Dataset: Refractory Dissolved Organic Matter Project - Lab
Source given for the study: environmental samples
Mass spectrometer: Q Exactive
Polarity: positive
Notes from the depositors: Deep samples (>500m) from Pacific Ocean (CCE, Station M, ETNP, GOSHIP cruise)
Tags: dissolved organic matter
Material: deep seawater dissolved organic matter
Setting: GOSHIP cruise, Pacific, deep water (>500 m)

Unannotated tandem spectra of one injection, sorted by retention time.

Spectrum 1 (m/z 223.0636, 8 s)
Peak m/z   norm. int.
---------------------
108.9888   7
119.1322   8
123.0438   8
124.8873   10
124.9558   8
142.9616   10
163.0756   10
166.9252   10
177.0908   18
194.8990   8
195.0646   10
195.1171   9
205.0868   10
223.0620   100

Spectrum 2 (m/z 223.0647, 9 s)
Peak m/z   norm. int.
---------------------
69.0444    7
72.9268    7
77.1129    8
95.0481    9
100.8842   7
135.0803   15
153.0551   13
163.0753   12
177.0547   9
177.0909   13
195.1010   8
205.0872   14
221.1700   9
223.0615   100

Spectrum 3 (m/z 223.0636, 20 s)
Peak m/z   norm. int.
---------------------
126.8561   7
137.0879   8
144.9723   7
149.0592   7
163.1108   7
177.0529   8
177.0902   7
193.1009   7
195.1172   7
223.0619   100

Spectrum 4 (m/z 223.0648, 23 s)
Peak m/z   norm. int.
---------------------
56.0473    6
57.0237    6
80.8718    7
95.0855    6
124.8455   7
152.0528   7
163.0382   7
177.0909   7
177.1257   8
205.0849   9
205.1224   12
207.0319   8
223.0621   100

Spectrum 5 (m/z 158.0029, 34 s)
Peak m/z   norm. int.
---------------------
97.0071    19
106.9914   17
125.0021   100
130.0080   3
143.0131   3
148.0184   4
158.0025   8

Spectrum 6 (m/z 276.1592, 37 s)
Peak m/z   norm. int.
---------------------
258.1484   1
276.1612   100

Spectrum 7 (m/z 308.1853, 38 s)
Peak m/z   norm. int.
---------------------
290.1378   1
290.1775   1
308.1867   100

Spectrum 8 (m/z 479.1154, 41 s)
Peak m/z   norm. int.
---------------------
105.0846   3
127.1271   3
142.9373   4
194.2304   3
198.0281   3
294.1913   3
391.1438   3
399.1088   4
417.1180   10
435.1261   10
457.8249   3
461.0999   17
461.1520   10
479.1116   100

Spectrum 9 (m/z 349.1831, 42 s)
Peak m/z   norm. int.
---------------------
275.0927   1
289.1130   2
289.1435   2
303.0916   1
303.1283   3
305.1125   1
317.1146   2
317.1451   1
321.1061   2
321.1373   1
331.0909   2
331.1263   4
331.1566   2
349.1817   100

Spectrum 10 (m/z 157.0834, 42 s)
Peak m/z   norm. int.
---------------------
129.0690   2
142.0767   3
157.0829   100

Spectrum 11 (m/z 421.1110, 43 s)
Peak m/z   norm. int.
---------------------
59.9393    5
269.1169   6
317.9236   5
340.1250   6
357.0998   9
359.1175   5
375.1129   9
403.1082   17
421.1125   100

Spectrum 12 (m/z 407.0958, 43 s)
Peak m/z   norm. int.
---------------------
52.9137    5
79.0950    7
119.1334   5
155.9099   7
168.9028   6
315.0905   7
343.1234   10
344.1134   5
361.7454   6
371.1233   7
389.0900   15
389.1337   19
407.0906   100

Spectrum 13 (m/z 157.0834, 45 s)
Peak m/z   norm. int.
---------------------
67.0422    1
90.9030    1
97.0278    2
121.9502   1
125.0228   2
129.0691   3
133.0001   1
139.0750   2
142.0781   5
157.0830   100

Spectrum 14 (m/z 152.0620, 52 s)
Peak m/z   norm. int.
---------------------
89.0497    1
107.9594   1
110.0596   2
124.0389   1
124.0750   2
128.9859   1
129.0208   1
134.0596   2
152.0614   100

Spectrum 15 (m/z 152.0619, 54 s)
Peak m/z   norm. int.
---------------------
107.9598   1
110.0594   2
124.0757   1
128.9862   1
134.0600   1
152.0614   100

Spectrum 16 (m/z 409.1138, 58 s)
Peak m/z   norm. int.
---------------------
107.9955   7
125.0589   7
185.9849   7
259.0952   8
301.1167   7
335.1161   11
345.1031   22
349.1015   14
363.1190   24
373.1016   15
387.3517   7
391.1060   42
401.8172   7
409.1146   100

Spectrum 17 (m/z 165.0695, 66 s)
Peak m/z   norm. int.
---------------------
72.0270    1
75.0797    1
79.9243    1
109.0637   1
119.0843   1
123.0790   1
126.0108   1
133.1429   1
137.0229   1
137.0584   1
137.0950   2
141.0647   1
147.0791   2
165.0692   100

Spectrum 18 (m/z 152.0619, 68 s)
Peak m/z   norm. int.
---------------------
69.9672    1
81.9447    1
107.9595   1
110.0597   2
124.0753   1
124.1121   1
134.0597   1
135.0434   1
152.0613   100

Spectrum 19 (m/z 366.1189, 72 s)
Peak m/z   norm. int.
---------------------
150.0693   15
247.0964   22
275.0884   22
278.1029   23
303.0903   24
307.0926   14
321.1073   88
323.1188   14
331.0898   28
331.1269   34
339.1193   22
349.1015   100
349.1383   50
350.0846   20

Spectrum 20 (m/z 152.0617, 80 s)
Peak m/z   norm. int.
---------------------
73.0640    1
93.8730    1
107.9595   1
110.0597   2
124.0751   1
129.0199   1
134.0593   1
152.0614   100

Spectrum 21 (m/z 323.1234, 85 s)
Peak m/z   norm. int.
---------------------
109.0644   4
217.0853   6
234.1131   4
259.1099   5
261.1256   3
263.1043   4
277.1220   10
278.1032   8
279.1361   6
295.1329   4
305.1137   28
305.1498   6
306.0997   6
323.1254   100

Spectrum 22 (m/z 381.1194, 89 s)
Peak m/z   norm. int.
---------------------
87.1058    11
229.0845   16
257.0794   12
271.0950   16
291.1318   17
317.1068   27
320.1115   22
321.1070   21
335.0811   16
335.1220   56
345.1076   39
363.1179   100
363.1552   15
364.1008   13

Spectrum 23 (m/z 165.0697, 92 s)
Peak m/z   norm. int.
---------------------
71.9531    1
109.1006   1
123.0796   1
130.8295   1
137.0584   2
137.0948   1
147.0433   1
147.0801   2
149.9000   1
165.0692   100

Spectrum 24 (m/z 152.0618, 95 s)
Peak m/z   norm. int.
---------------------
110.0593   2
118.9621   1
124.0751   1
134.0595   1
152.0612   100

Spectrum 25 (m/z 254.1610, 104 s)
Peak m/z   norm. int.
---------------------
54.0342    33
55.0133    31
60.0229    36
71.9858    39
81.0751    35
137.0593   44
163.0965   100
182.8208   39
184.1452   42
186.0022   50
209.1025   60
236.1281   70

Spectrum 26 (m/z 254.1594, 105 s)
Peak m/z   norm. int.
---------------------
56.0754    31
58.0457    29
59.0283    27
163.0966   100
208.0967   35
209.1027   68
231.8919   33
236.1653   33
237.1191   43

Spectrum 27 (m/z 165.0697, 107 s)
Peak m/z   norm. int.
---------------------
119.0849   1
123.0548   1
123.0795   1
137.0596   1
137.0949   1
141.0645   1
141.9778   1
147.0794   1
165.0692   100

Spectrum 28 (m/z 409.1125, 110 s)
Peak m/z   norm. int.
---------------------
99.0955    9
299.0923   12
317.1022   13
319.1244   9
335.1208   10
345.1004   26
347.1219   11
349.1024   14
363.1175   33
373.0969   26
373.1395   10
391.1075   59
391.1546   28
409.1103   100

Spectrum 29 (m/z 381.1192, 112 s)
Peak m/z   norm. int.
---------------------
227.1065   10
271.0961   10
289.1080   15
317.1120   34
318.0977   13
319.1245   13
321.1074   18
335.1223   57
337.1391   12
345.1049   27
345.1418   11
363.1170   100
363.1554   30
364.1021   13

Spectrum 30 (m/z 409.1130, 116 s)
Peak m/z   norm. int.
---------------------
319.1301   11
329.1490   8
345.1035   23
347.1203   15
349.1039   13
363.1198   36
363.1557   10
365.1739   9
373.1024   19
373.1409   20
391.1060   46
391.1531   39
392.1343   9
409.1140   100

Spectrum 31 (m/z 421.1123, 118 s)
Peak m/z   norm. int.
---------------------
311.0912   8
315.1307   6
329.1044   9
347.0770   9
357.1034   9
361.0979   12
375.1146   19
375.1574   7
376.1029   7
377.1298   7
385.1024   9
403.1076   38
403.1529   21
421.1105   100

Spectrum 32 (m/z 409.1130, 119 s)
Peak m/z   norm. int.
---------------------
299.0912   10
317.1094   15
327.0896   11
335.1200   10
345.1030   31
349.0999   13
363.1162   35
363.1562   11
373.1021   15
373.1408   18
391.1081   52
391.1550   35
392.1360   11
409.1116   100

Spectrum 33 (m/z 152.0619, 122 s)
Peak m/z   norm. int.
---------------------
107.9597   1
110.0595   1
119.8854   1
124.0752   1
149.9939   1
152.0613   100

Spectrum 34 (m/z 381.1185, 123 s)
Peak m/z   norm. int.
---------------------
274.1086   13
291.0968   12
291.1351   11
317.1094   33
318.0992   19
319.1279   13
321.1087   14
335.1227   56
345.1061   37
346.0929   12
353.1405   11
363.1206   100
363.1573   37
364.1058   11

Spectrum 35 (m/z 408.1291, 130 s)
Peak m/z   norm. int.
---------------------
299.0922   22
317.1078   18
327.1292   18
345.1043   39
345.1451   20
347.1132   25
349.1023   25
363.1179   62
363.1576   31
364.1424   18
373.1021   31
373.1413   26
391.1074   100
391.1559   81

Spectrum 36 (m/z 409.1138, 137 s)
Peak m/z   norm. int.
---------------------
317.1070   12
327.0914   9
345.1024   17
345.1420   11
349.1023   13
349.1400   13
363.1154   26
363.1578   20
373.1008   14
373.1395   10
391.1056   38
391.1528   41
392.1380   10
409.1091   100

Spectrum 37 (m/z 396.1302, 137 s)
Peak m/z   norm. int.
---------------------
305.1157   25
319.1301   17
333.1084   40
333.1462   25
334.1313   23
335.1235   24
337.1057   16
351.1175   53
352.1007   15
352.1402   19
361.1005   41
361.1414   35
379.1143   100
379.1493   81

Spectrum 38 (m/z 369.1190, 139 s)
Peak m/z   norm. int.
---------------------
259.0947   16
295.0940   15
305.1122   39
306.0961   16
307.1266   18
309.1075   24
323.1231   49
323.1601   17
324.1095   18
333.1049   39
333.1442   17
351.1182   100
351.1554   33
352.1032   25

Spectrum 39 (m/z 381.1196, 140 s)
Peak m/z   norm. int.
---------------------
289.1093   14
299.0921   11
303.0915   11
307.1270   11
317.1104   26
319.1304   18
321.1078   11
335.1224   65
335.1616   11
345.1062   29
345.1452   16
363.1177   100
363.1549   40
364.1407   12

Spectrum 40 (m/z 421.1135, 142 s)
Peak m/z   norm. int.
---------------------
315.0941   6
329.1076   7
357.1048   13
359.1183   10
361.0985   6
361.1400   9
375.1100   18
375.1544   11
377.1255   7
385.1401   7
389.1384   6
403.1056   24
403.1541   27
421.1109   100

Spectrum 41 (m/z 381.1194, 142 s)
Peak m/z   norm. int.
---------------------
271.0962   16
274.1078   14
289.1129   11
291.1352   12
317.1094   33
319.1280   16
321.1052   23
335.1223   62
345.1052   27
345.1433   13
349.1014   11
363.1185   100
363.1554   48
364.1036   15

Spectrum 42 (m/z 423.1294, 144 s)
Peak m/z   norm. int.
---------------------
313.1109   8
333.1473   10
341.1072   9
345.1095   11
359.1205   16
359.1625   10
361.1350   10
363.1184   12
377.0937   10
377.1313   20
387.1184   23
405.1245   47
405.1766   27
423.1299   100

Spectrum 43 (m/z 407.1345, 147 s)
Peak m/z   norm. int.
---------------------
315.1259   12
325.1092   15
343.1234   32
345.1406   16
347.1210   27
361.0972   16
361.1395   53
362.1248   14
363.1089   14
371.1223   23
375.1198   18
389.0938   17
389.1327   100
389.1710   18

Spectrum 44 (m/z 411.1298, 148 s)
Peak m/z   norm. int.
---------------------
239.1047   12
305.1069   12
329.1075   16
337.1408   15
347.1199   26
349.1389   12
351.1199   23
365.1334   37
375.1172   29
376.1045   14
379.1163   15
393.1274   67
393.1691   18
411.1271   100

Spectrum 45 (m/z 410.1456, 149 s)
Peak m/z   norm. int.
---------------------
323.1210   14
329.1046   17
332.1114   14
337.1398   14
347.1207   38
351.1194   28
365.1369   56
366.1197   14
375.1186   37
376.1371   14
383.1175   15
393.1263   100
393.1677   28
394.1109   14

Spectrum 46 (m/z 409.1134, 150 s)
Peak m/z   norm. int.
---------------------
317.1065   23
319.1224   19
345.1031   28
345.1404   19
346.1295   17
349.1031   22
349.1385   28
363.1180   46
363.1548   32
365.1252   17
373.0995   24
373.1396   33
391.1069   70
391.1530   100

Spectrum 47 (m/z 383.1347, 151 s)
Peak m/z   norm. int.
---------------------
304.1173   14
309.1089   15
319.0882   16
319.1295   27
320.1143   23
323.1238   19
337.1053   22
337.1400   47
347.1266   35
348.1097   15
365.0964   17
365.1349   100
365.1711   18
366.1211   17

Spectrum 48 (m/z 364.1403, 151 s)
Peak m/z   norm. int.
---------------------
231.1024   13
259.0974   13
301.1180   20
302.1033   13
305.1130   25
319.1288   50
320.1163   13
321.1454   14
329.1120   24
333.1095   12
337.1419   13
347.1247   100
347.1628   36
348.1103   12

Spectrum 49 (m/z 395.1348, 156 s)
Peak m/z   norm. int.
---------------------
271.0958   11
303.1279   10
317.1104   11
331.1252   25
332.1124   13
333.1434   10
335.1245   22
349.0979   11
349.1392   41
359.1208   25
363.1184   12
377.1339   100
377.1718   16
378.1222   10

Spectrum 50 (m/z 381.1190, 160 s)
Peak m/z   norm. int.
---------------------
271.0968   14
289.1145   13
299.0934   15
307.1281   21
317.1053   31
319.1248   18
321.1084   30
321.1434   14
335.1234   64
345.0996   21
345.1461   25
349.1029   14
363.1190   100
363.1565   68

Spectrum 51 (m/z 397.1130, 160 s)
Peak m/z   norm. int.
---------------------
315.1259   16
323.1235   20
333.1044   28
333.1426   20
335.1113   15
337.0993   15
337.1366   17
351.1180   47
361.1010   19
361.1379   18
365.1313   18
379.1125   60
379.1499   58
397.1121   100

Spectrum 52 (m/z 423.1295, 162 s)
Peak m/z   norm. int.
---------------------
313.1071   7
331.1221   9
333.1418   8
341.1010   8
359.1190   20
361.1336   9
363.1152   12
377.1332   26
379.1432   7
387.1167   13
387.1553   8
405.1239   40
405.1748   18
423.1288   100

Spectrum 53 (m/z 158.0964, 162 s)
Peak m/z   norm. int.
---------------------
95.0855    1
97.0070    3
102.0915   1
106.9915   4
125.0020   19
141.0907   1
143.0130   1
148.0188   1
158.0959   100

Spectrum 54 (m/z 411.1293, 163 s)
Peak m/z   norm. int.
---------------------
259.0956   11
305.1011   9
319.1265   11
321.1464   9
347.1203   30
349.1331   14
351.1175   16
351.1566   10
365.1349   39
375.1160   20
379.1185   13
393.1280   60
393.1688   14
411.1258   100

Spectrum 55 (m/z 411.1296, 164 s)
Peak m/z   norm. int.
---------------------
215.1068   11
285.1105   14
301.1097   14
319.1275   11
333.1075   14
337.1411   13
347.1192   21
351.1181   27
365.1361   41
375.1192   26
379.1174   14
393.1259   57
393.1676   22
411.1275   100

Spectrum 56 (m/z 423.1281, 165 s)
Peak m/z   norm. int.
---------------------
313.1097   10
331.1229   13
341.1034   9
359.1190   21
361.1341   9
363.1165   15
363.1568   7
377.1310   21
387.1162   12
387.1561   7
391.1124   7
405.1204   37
405.1739   20
423.1265   100

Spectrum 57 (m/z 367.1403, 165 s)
Peak m/z   norm. int.
---------------------
275.0927   14
293.1148   12
303.0899   13
303.1306   23
307.1299   20
321.1069   26
321.1448   39
331.1248   21
332.1147   15
335.1212   17
349.1014   35
349.1410   100
349.1784   13
350.1259   16

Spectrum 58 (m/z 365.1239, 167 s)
Peak m/z   norm. int.
---------------------
273.1103   17
291.1325   11
301.1132   25
302.1048   12
303.1336   16
305.1122   22
319.1275   46
320.1136   15
329.1102   19
333.1068   17
337.1429   14
347.1246   100
347.1629   46
348.1103   12

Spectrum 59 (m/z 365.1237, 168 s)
Peak m/z   norm. int.
---------------------
273.1129   16
287.0942   13
301.1107   26
303.1319   15
305.1126   23
319.0851   12
319.1270   51
320.1147   13
323.1244   12
329.1092   14
333.1091   16
347.1228   100
347.1610   47
348.1089   13

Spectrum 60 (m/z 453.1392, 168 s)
Peak m/z   norm. int.
---------------------
315.0879   9
331.1248   11
347.1162   11
361.1368   11
371.1167   14
375.1179   14
389.1324   16
393.1297   12
407.1447   20
417.1270   21
421.1254   11
435.1316   52
435.1789   16
453.1369   100

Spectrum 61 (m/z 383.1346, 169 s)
Peak m/z   norm. int.
---------------------
233.0811   17
301.1087   14
305.1082   18
319.1264   35
320.1140   19
323.1248   19
337.1414   56
338.1264   16
347.1195   34
351.1175   21
365.0956   16
365.1351   100
365.1716   21
366.1210   19

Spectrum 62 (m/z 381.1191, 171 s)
Peak m/z   norm. int.
---------------------
289.1090   9
317.1047   17
321.1028   8
321.1437   7
335.1205   24
335.1595   10
336.1444   8
345.1049   14
345.1437   10
349.1393   11
363.1176   41
363.1548   31
364.0984   10
381.1183   100

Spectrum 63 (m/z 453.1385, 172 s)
Peak m/z   norm. int.
---------------------
191.0694   8
357.1037   10
361.1360   8
371.1172   10
373.1345   9
375.1164   13
379.1526   8
389.1331   13
391.1474   11
407.1399   20
417.1299   12
435.1337   27
435.1797   10
453.1378   100

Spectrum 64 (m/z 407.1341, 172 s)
Peak m/z   norm. int.
---------------------
297.1115   5
301.1125   5
317.1487   5
329.1119   5
343.1220   8
345.1374   6
347.1221   11
361.1371   22
371.1183   11
375.1177   8
379.1476   5
389.1306   33
389.1779   11
407.1358   100

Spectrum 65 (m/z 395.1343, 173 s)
Peak m/z   norm. int.
---------------------
317.1071   8
321.1069   7
331.1243   15
332.1130   6
333.1417   9
335.1211   12
349.1365   26
359.1216   16
363.1175   11
377.0910   6
377.1314   42
377.1722   16
378.1177   8
395.1372   100

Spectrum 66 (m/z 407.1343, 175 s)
Peak m/z   norm. int.
---------------------
301.1097   5
319.1267   6
329.1110   6
343.1212   10
345.1411   7
347.1257   7
361.1394   15
371.1187   9
375.1211   6
375.1576   4
379.1557   5
389.1345   36
389.1803   10
407.1360   100

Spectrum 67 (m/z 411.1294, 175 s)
Peak m/z   norm. int.
---------------------
285.1118   22
305.1104   22
329.1043   20
333.1062   20
347.1219   32
349.1305   19
351.1215   32
365.1350   46
365.1720   18
375.1136   47
379.1157   23
383.1139   18
393.1239   100
393.1735   41

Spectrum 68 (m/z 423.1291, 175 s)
Peak m/z   norm. int.
---------------------
331.1206   8
349.1375   7
359.1195   12
359.1570   6
361.1345   8
363.1171   13
377.1295   21
377.1691   7
387.1148   13
387.1550   8
391.1490   6
405.1210   32
405.1719   18
423.1263   100

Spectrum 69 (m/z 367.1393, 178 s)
Peak m/z   norm. int.
---------------------
83.0487    15
289.1130   15
303.0876   17
303.1232   23
304.1183   15
307.1293   23
321.1035   24
321.1438   36
331.1224   23
335.1238   23
349.0977   28
349.1389   100
349.1771   20
350.1227   19

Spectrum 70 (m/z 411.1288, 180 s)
Peak m/z   norm. int.
---------------------
305.1062   11
333.1024   11
337.1046   10
337.1440   10
347.1190   20
347.1590   9
351.1201   10
351.1594   10
365.1286   37
375.1118   19
375.1548   11
393.1237   45
393.1740   29
411.1235   100

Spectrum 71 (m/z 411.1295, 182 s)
Peak m/z   norm. int.
---------------------
305.1023   28
319.1237   30
329.1046   38
333.1056   28
337.1378   25
347.1151   59
349.1302   38
351.1183   48
365.1304   64
375.1161   25
375.1538   28
379.1125   37
393.1221   100
393.1640   77

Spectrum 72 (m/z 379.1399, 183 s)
Peak m/z   norm. int.
---------------------
231.1014   11
273.1125   15
287.1266   16
297.1125   15
301.1106   13
315.1262   25
319.1251   27
333.1024   16
333.1421   40
343.1247   24
347.1226   23
361.0969   23
361.1394   100
361.1774   18

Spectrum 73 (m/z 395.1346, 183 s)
Peak m/z   norm. int.
---------------------
285.1111   6
303.1287   7
313.1083   7
317.1071   8
331.1207   12
335.1235   18
349.1386   22
350.1231   6
359.1198   14
363.1168   11
377.1320   44
377.1725   21
378.1193   8
395.1353   100

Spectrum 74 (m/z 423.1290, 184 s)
Peak m/z   norm. int.
---------------------
331.1175   9
341.1047   8
359.1134   12
359.1544   7
361.1266   10
363.1168   7
377.1301   15
377.1706   9
387.1146   8
387.1535   7
391.1124   7
405.1290   25
405.1714   21
423.1254   100

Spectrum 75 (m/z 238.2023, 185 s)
Peak m/z   norm. int.
---------------------
58.9032    13
68.9270    13
140.0231   23
192.1003   38
209.9497   15
210.0917   13
210.1124   16
210.1280   15
220.0967   100
220.1337   28
220.1697   16
221.1007   39
233.0363   17
235.0526   34

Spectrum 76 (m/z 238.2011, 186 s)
Peak m/z   norm. int.
---------------------
70.8800    21
82.0811    23
90.1225    22
119.8829   23
140.0233   33
149.9964   25
158.1116   22
159.8615   24
178.0859   55
192.1008   100
220.0970   80
220.1332   62
221.1031   66
235.0540   36

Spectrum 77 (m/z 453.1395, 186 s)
Peak m/z   norm. int.
---------------------
283.0998   10
303.1248   10
361.1342   11
371.1167   12
375.1156   14
389.1247   22
393.1295   15
403.1128   10
407.1415   31
409.1526   14
417.1268   16
435.1376   33
435.1840   29
453.1341   100

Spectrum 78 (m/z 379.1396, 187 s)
Peak m/z   norm. int.
---------------------
245.1180   15
287.1305   16
315.0877   15
315.1255   28
319.1277   25
333.1012   17
333.1418   47
334.1257   19
343.1244   21
347.1240   25
347.1658   15
361.0952   23
361.1385   100
361.1765   25

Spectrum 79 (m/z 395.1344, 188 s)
Peak m/z   norm. int.
---------------------
271.0965   8
285.1121   7
303.1235   9
313.1063   10
317.1041   10
331.1237   16
335.1243   12
349.1394   25
359.1188   13
359.1602   8
363.1162   12
377.1326   40
377.1718   19
395.1339   100

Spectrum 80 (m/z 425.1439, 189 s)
Peak m/z   norm. int.
---------------------
319.1201   11
325.1061   11
347.1198   15
361.1382   23
363.1066   13
363.1488   11
365.1285   14
379.1532   20
389.1325   22
393.1301   14
407.0995   11
407.1436   50
407.1856   11
425.1445   100

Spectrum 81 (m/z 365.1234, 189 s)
Peak m/z   norm. int.
---------------------
255.1011   18
259.0966   15
273.1110   23
287.0945   15
301.1103   25
305.1113   29
319.1250   50
319.1625   19
329.1054   18
333.1079   22
333.1457   20
337.1410   18
347.1227   100
347.1605   65

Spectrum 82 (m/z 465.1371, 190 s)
Peak m/z   norm. int.
---------------------
341.1062   6
345.0995   6
369.1004   8
383.1140   7
387.1152   6
401.1316   9
405.1283   6
419.1421   11
421.1484   7
429.1272   8
429.1636   7
447.1265   21
447.1876   17
465.1364   100

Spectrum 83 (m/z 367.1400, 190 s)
Peak m/z   norm. int.
---------------------
261.1143   16
285.1148   18
289.1183   15
303.1215   32
307.1298   27
317.1150   13
321.1061   14
321.1447   36
322.1280   28
331.1257   27
335.1259   33
349.0984   19
349.1407   100
349.1764   17

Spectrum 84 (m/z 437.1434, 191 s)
Peak m/z   norm. int.
---------------------
285.1135   7
309.1131   7
327.1241   7
331.1202   7
359.1203   8
373.1329   15
375.1487   6
377.1310   10
391.1498   16
401.1259   10
405.1280   7
419.1382   29
419.1819   9
437.1475   100

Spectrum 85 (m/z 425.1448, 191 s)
Peak m/z   norm. int.
---------------------
255.1016   8
273.1111   11
301.1074   9
343.1188   9
347.1195   12
361.1335   21
363.1073   9
365.1309   14
375.1212   9
379.1537   17
389.1326   20
393.1254   10
407.1414   38
425.1455   100

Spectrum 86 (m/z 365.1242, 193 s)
Peak m/z   norm. int.
---------------------
231.1011   18
259.0947   25
273.1144   20
291.1323   18
301.1052   34
305.1111   34
305.1508   20
319.1269   60
320.1152   19
329.1071   21
333.1100   24
333.1455   20
347.1226   100
347.1617   76

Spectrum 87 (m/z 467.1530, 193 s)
Peak m/z   norm. int.
---------------------
269.1163   9
317.1029   8
329.1032   10
361.1333   9
371.1172   9
389.1325   11
403.1456   15
407.1423   16
421.1565   15
431.1432   17
435.1388   11
449.1086   12
449.1530   32
467.1582   100

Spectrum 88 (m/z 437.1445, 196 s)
Peak m/z   norm. int.
---------------------
331.1240   7
345.1379   8
355.1213   6
359.1192   6
363.1563   6
373.1318   13
375.1408   10
377.1328   9
391.1478   20
401.1266   12
405.1296   7
419.1378   26
419.1903   13
437.1475   100

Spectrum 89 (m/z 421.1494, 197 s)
Peak m/z   norm. int.
---------------------
311.1263   7
329.1391   8
343.1193   8
357.1376   12
358.1272   7
359.1534   7
361.1361   14
375.1083   7
375.1516   20
385.1337   10
389.1282   8
403.0940   9
403.1459   33
421.1534   100

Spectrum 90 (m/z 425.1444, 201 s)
Peak m/z   norm. int.
---------------------
299.1272   10
315.1218   11
343.1201   12
347.1183   10
361.1319   14
362.1237   9
365.1328   11
375.1156   8
379.1513   24
381.1182   9
389.1305   20
393.1288   14
407.1402   41
425.1433   100

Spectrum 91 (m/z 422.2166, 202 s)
Peak m/z   norm. int.
---------------------
330.1359   8
344.1156   6
348.1472   5
358.1287   12
360.1450   4
362.1196   14
376.1391   16
376.2117   6
386.1223   11
390.1206   5
404.0940   5
404.1286   25
404.1782   14
422.2207   100
